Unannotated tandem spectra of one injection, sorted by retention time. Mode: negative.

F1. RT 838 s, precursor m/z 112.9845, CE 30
68.9946	999
71.2277	654
85.1296	576
85.6200	537
91.3210	516

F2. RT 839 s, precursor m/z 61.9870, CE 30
61.9870	999

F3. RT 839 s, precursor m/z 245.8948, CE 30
61.9870	999
63.9645	20
199.9009	377
245.8952	448

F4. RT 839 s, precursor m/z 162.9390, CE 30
61.9870	999
116.9197	20

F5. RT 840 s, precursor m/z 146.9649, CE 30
61.9870	999
117.6279	12
123.4999	11

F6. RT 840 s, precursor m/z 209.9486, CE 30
61.9870	999
209.9487	732

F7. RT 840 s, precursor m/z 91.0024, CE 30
54.7702	894
68.2428	999

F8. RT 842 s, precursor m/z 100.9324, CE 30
59.0126	370
62.9217	64
73.0281	800
100.9324	999

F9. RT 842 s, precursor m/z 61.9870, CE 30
61.9870	999

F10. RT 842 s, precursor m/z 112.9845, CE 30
57.8887	796
74.9242	910
84.0144	867
85.0287	999
88.8731	842

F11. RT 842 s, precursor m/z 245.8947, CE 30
61.9870	999
123.0589	17
153.9086	29
199.9013	374
245.8945	450

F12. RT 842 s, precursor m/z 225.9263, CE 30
61.9870	999
104.4549	16
216.1544	73
225.9265	593

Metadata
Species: Arabidopsis thaliana
MS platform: Thermo Q Exactive HF hybrid Orbitrap
Material: plant tissue
Method: HILIC amide, negative mode
Study: Arabidopsis Nit1 knockout metabolomics
